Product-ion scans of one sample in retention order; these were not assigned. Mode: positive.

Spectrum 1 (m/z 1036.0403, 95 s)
115.042 10
115.059 14
205.063 12
244.044 12
526.501 7
652.847 15
756.832 8
800.833 13
809.774 9
811.851 11
821.760 7
826.611 10
886.842 10
888.885 13
896.250 10
943.992 100
945.008 14
975.746 8

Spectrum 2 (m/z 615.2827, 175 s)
129.105 17
150.057 25
226.965 18
227.136 14
240.132 21
247.109 100
248.112 22
249.106 16
284.168 14
286.143 14
312.884 14
342.235 16
351.162 21
369.179 26
370.185 24
397.994 16
426.941 16
468.209 14

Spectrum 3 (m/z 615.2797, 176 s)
92.988 13
148.082 14
170.137 15
195.118 15
196.115 12
223.106 24
240.106 12
247.109 100
266.004 12
352.168 16
358.157 13
369.176 22
370.174 19
388.146 12
432.084 14
459.676 13
521.114 12
615.282 35

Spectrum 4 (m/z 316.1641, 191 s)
102.091 15
131.003 16
140.124 14
149.962 16
157.971 15
183.144 18
188.057 14
194.066 14
198.013 13
200.150 26
213.088 21
223.147 21
224.055 18
229.158 17
260.062 20
272.133 100
273.130 18
290.141 16

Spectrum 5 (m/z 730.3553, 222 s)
99.055 12
129.101 17
141.100 12
147.114 24
227.166 14
244.164 100
245.189 12
329.175 12
399.952 12
401.205 14
435.993 12
477.125 14
488.332 13
533.094 11
575.852 13
603.256 20
604.571 11
730.350 33

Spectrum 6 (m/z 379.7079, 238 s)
118.068 13
143.121 16
156.138 98
169.127 14
176.069 13
183.112 15
183.148 99
197.123 16
199.128 100
204.952 13
205.133 33
216.055 18
217.130 45
227.100 25
249.091 16
257.998 15
344.178 26
344.915 14

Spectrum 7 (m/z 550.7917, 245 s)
116.069 12
136.075 27
150.057 12
183.152 17
213.085 15
217.132 16
230.113 100
235.138 19
245.126 16
253.171 15
263.132 12
337.225 19
365.217 23
417.011 13
458.897 12
480.741 12
514.244 13
519.260 14

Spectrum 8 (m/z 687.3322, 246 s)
122.078 11
213.105 16
217.087 11
228.180 11
229.154 100
230.156 15
288.116 22
326.167 11
423.233 11
426.723 11
428.217 17
429.691 12
440.252 52
441.260 13
485.241 11
488.448 11
591.273 13
619.254 11

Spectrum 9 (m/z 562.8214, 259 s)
118.086 34
120.082 29
171.148 46
199.107 33
199.142 28
227.103 62
229.123 28
245.123 24
292.167 21
326.172 25
342.176 22
344.183 100
345.187 29
405.208 23
427.265 23
455.264 29
456.267 25
472.291 40

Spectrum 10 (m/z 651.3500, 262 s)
120.081 18
166.983 14
201.127 40
230.114 100
231.113 15
290.090 13
301.200 16
334.990 13
400.852 13
413.952 17
430.210 13
466.087 17
490.048 13
493.831 15
522.277 17
561.004 15
593.992 13
609.327 14

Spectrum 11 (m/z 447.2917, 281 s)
131.001 15
136.921 18
137.021 15
140.991 15
141.022 16
149.020 26
168.975 20
174.992 20
186.963 15
212.992 24
262.002 14
311.932 15
312.716 16
330.924 15
336.986 15
340.975 15
400.851 16
447.294 100

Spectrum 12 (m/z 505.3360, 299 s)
98.974 11
155.084 15
214.009 13
241.041 13
246.997 12
247.106 13
253.105 14
295.106 12
301.143 15
316.949 12
323.230 13
325.313 12
341.239 12
386.984 11
415.397 12
429.983 11
495.963 12
505.336 100

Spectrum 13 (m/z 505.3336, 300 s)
120.083 9
149.007 17
155.004 8
188.008 8
223.050 7
223.080 9
249.038 7
252.965 7
259.975 7
269.899 9
318.032 7
339.956 8
342.243 8
356.999 9
362.837 9
388.980 7
413.262 8
505.334 100

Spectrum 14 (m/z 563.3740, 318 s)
97.992 11
129.101 9
131.001 10
169.076 10
266.162 9
276.930 10
319.228 10
349.017 9
365.014 13
383.005 9
386.929 9
391.895 10
398.820 10
399.050 9
412.965 11
451.183 15
554.716 9
563.377 100

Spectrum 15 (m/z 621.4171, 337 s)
115.039 11
118.093 12
173.009 11
177.112 11
223.003 11
302.929 11
410.931 13
421.227 11
434.840 12
437.971 13
463.913 11
466.087 12
477.990 13
482.922 12
540.981 12
548.995 11
603.887 11
621.418 100

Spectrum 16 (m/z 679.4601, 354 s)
64.928 9
133.082 16
151.013 9
284.943 10
355.014 7
371.165 11
384.909 9
410.839 8
438.991 8
445.013 7
485.363 11
489.906 8
530.051 8
583.870 8
602.119 7
609.037 8
676.891 7
679.458 100

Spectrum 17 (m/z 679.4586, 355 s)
86.095 7
207.011 6
243.051 7
345.121 9
410.097 7
419.234 9
439.011 7
489.928 8
501.880 10
502.986 6
505.043 8
514.035 6
565.281 7
585.105 7
626.816 7
628.210 10
653.639 7
679.457 100

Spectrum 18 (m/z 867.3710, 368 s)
132.988 3
151.001 3
202.973 4
271.868 5
317.168 4
435.022 4
437.190 8
438.201 4
449.238 4
453.165 100
453.234 6
454.170 33
455.171 19
455.249 4
456.165 7
540.768 4
603.730 3
608.845 3

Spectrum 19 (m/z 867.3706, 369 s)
133.082 2
226.932 2
326.734 2
399.062 2
437.247 2
447.764 2
452.230 2
453.168 100
453.246 3
453.478 2
454.171 40
454.236 2
455.167 18
456.174 2
564.469 2
635.005 2
746.997 2
752.053 2

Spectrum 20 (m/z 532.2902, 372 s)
107.088 8
131.001 7
133.061 7
135.080 16
261.198 7
281.174 8
293.854 7
303.123 7
304.117 7
332.005 7
347.997 7
361.116 7
394.931 10
415.210 8
437.195 100
437.246 13
438.196 77
439.198 20

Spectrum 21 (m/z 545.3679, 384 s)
107.084 12
121.037 17
131.003 12
155.081 14
157.140 12
211.136 13
271.020 11
284.711 14
304.967 16
342.890 12
364.922 13
397.039 14
441.059 13
453.190 11
479.782 12
491.196 12
503.314 13
545.366 100

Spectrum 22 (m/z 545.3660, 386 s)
141.017 9
151.008 9
169.984 13
204.187 9
264.062 9
285.064 11
308.864 9
312.944 9
324.797 10
338.111 10
351.081 9
394.189 12
401.930 8
415.822 9
416.999 10
433.167 9
542.101 9
545.363 100

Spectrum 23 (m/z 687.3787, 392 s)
140.072 3
317.140 10
323.155 5
325.154 4
326.144 3
335.153 25
336.157 4
347.088 4
353.162 18
354.165 6
372.112 3
378.795 3
388.846 4
409.015 3
409.189 100
410.192 31
521.068 3
595.326 5

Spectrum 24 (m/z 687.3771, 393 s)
297.107 5
311.785 3
317.141 8
318.148 3
323.157 5
335.151 28
336.154 6
353.163 23
353.671 3
354.164 6
355.161 4
409.189 100
409.666 3
410.190 29
411.192 13
413.194 3
539.253 3
595.339 6

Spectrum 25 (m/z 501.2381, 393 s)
111.081 13
128.968 13
141.849 14
152.100 13
164.929 11
180.106 12
185.790 12
313.039 12
317.141 59
326.835 12
335.152 68
336.155 45
353.161 100
358.781 12
408.224 11
409.188 67
410.194 32
482.193 11

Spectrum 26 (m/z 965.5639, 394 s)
131.001 3
218.846 3
293.929 2
405.326 2
409.107 3
409.190 100
409.272 2
410.196 22
411.199 6
412.218 3
413.182 4
595.334 9
596.338 9
660.975 3
687.370 12
688.373 6
689.386 3
701.309 3

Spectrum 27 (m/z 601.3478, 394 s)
138.997 10
150.062 7
209.033 8
228.976 9
229.157 8
229.976 8
257.009 9
262.147 9
321.014 8
322.679 10
323.159 100
324.159 28
325.173 8
353.165 9
394.098 8
415.126 7
453.902 7
539.000 9

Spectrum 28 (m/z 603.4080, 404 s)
133.966 9
195.126 9
204.028 9
299.087 8
335.157 8
341.067 8
360.184 8
441.117 9
445.001 10
449.049 10
458.734 11
465.087 9
471.968 10
479.321 11
544.301 8
545.151 11
586.130 9
603.412 100

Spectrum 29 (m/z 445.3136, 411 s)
98.974 16
131.001 9
169.088 13
182.991 11
202.104 11
208.964 9
225.053 10
239.045 14
256.248 11
291.262 10
315.682 12
335.036 11
341.240 10
385.233 10
399.221 12
401.213 15
443.120 10
445.313 100

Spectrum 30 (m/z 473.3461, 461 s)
131.006 9
133.064 9
135.018 14
149.104 12
175.034 9
178.095 8
194.055 10
210.216 11
251.125 12
282.853 9
297.268 10
318.199 9
361.154 9
391.223 9
397.337 14
413.297 10
449.234 8
473.345 100

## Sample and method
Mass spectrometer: maXis
Study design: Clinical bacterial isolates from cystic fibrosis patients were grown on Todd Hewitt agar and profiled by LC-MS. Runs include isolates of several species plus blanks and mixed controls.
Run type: blank
Study: CF Strains Todd Hewitt Agar
Accession: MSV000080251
